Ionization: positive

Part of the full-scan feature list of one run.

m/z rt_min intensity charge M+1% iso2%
492.142 4.07 1.2e2 - - -
102.015 4.08 4.9e1 - - -
757.197 4.08 5.3e1 1 46 -
154.991 4.09 4.2e1 - - -
111.985 4.11 3.5e1 - - -
1343.330 4.15 6.7e1 1 62 33
130.009 4.15 5.8e1 - - -
207.068 4.15 4.5e1 - - -
112.016 4.16 3.1e1 - - -
326.057 4.17 5.2e1 - - -
193.050 4.18 1.1e2 - - -
325.051 4.19 5.7e1 - - -
476.300 4.21 4.1e1 - - -
154.993 4.23 3.8e1 - - -
487.024 4.25 6.8e1 - - -
617.142 4.25 4.9e1 - - -
622.106 4.25 3.2e1 - - -
162.056 4.25 5.9e1 - - -
619.113 4.25 5.0e1 - - -
971.185 4.25 4.4e1 - - -
127.041 4.27 6.6e1 - - -
417.066 4.27 6.1e1 - - -
449.099 4.29 9.5e1 - - -
102.014 4.31 4.8e1 - - -
625.167 4.32 8.2e1 - - -
237.191 4.35 6.8e1 - - -
741.201 4.35 4.2e1 - - -
110.021 4.35 3.6e1 - - -
741.220 4.36 3.6e1 - - -
510.155 4.37 8.2e1 1 37 -
154.992 4.37 3.9e1 - - -
207.141 4.37 3.4e1 - - -
520.327 4.39 3.9e1 - - -
443.293 4.40 7.8e1 - - -
512.199 4.42 4.5e1 - - -
535.989 4.43 1.1e2 - - -
240.072 4.43 1.1e2 - - -
402.117 4.43 1.1e2 - - -
118.033 4.44 1.1e2 - - -
455.029 4.44 9.8e1 - - -
130.066 4.44 9.2e1 - - -
421.014 4.44 7.0e1 - - -
534.990 4.44 6.0e1 - - -
452.035 4.44 5.2e1 - - -
206.052 4.44 5.2e1 - - -
238.069 4.44 4.0e1 - - -
799.320 4.45 1.3e2 1 34 -
159.967 4.52 3.9e1 - - -
440.107 4.55 1.1e2 - - -
141.961 4.55 9.4e1 - - -
225.150 4.55 8.9e1 - - -
528.048 4.59 1.2e2 1 37 -
632.067 4.59 1.2e2 1 48 -
674.099 4.59 1.0e2 - - -
1064.169 4.59 4.1e1 - - -
569.074 4.60 4.9e1 - - -
145.933 4.60 3.0e1 - - -
102.016 4.63 5.3e1 - - -
111.020 4.65 7.9e1 - - -
219.102 4.68 8.2e1 - - -
182.981 4.68 3.9e1 - - -
540.235 4.68 3.4e1 - - -
154.990 4.70 5.3e1 - - -
141.962 4.73 8.3e1 - - -
374.137 4.73 4.4e1 - - -
143.043 4.75 3.2e1 - - -
123.044 4.78 9.3e1 - - -
454.053 4.78 7.7e1 - - -
355.114 4.78 5.8e1 - - -
451.200 4.78 5.1e1 - - -
182.978 4.78 4.5e1 - - -
137.061 4.78 4.4e1 - - -
147.047 4.79 5.6e1 - - -
328.024 4.79 5.6e1 - - -
179.069 4.79 5.5e1 - - -
464.205 4.79 1.3e2 - - -
123.046 4.79 8.8e1 - - -
179.073 4.79 3.6e1 - - -
188.113 4.79 3.6e1 - - -
186.961 4.82 7.3e1 - - -
154.990 4.85 4.8e1 - - -
102.013 4.85 4.7e1 - - -
363.066 4.86 1.1e2 - - -
394.011 4.86 9.0e1 - - -
412.008 4.86 8.6e1 - - -
351.011 4.86 8.1e1 - - -
1385.250 4.87 1.5e2 1 60 32
1414.206 4.87 1.4e2 - - -
379.041 4.87 8.6e1 - - -
324.072 4.87 7.3e1 - - -
1038.238 4.87 7.1e1 - - -
1060.130 4.87 6.8e1 1 60 -
1019.193 4.87 6.6e1 - - -
207.292 4.87 5.9e1 - - -
695.134 4.87 5.8e1 - - -
589.103 4.87 4.8e1 - - -
1143.183 4.87 4.1e1 - - -
438.023 4.87 3.8e1 - - -
440.005 4.87 3.7e1 - - -
353.016 4.87 3.6e1 - - -
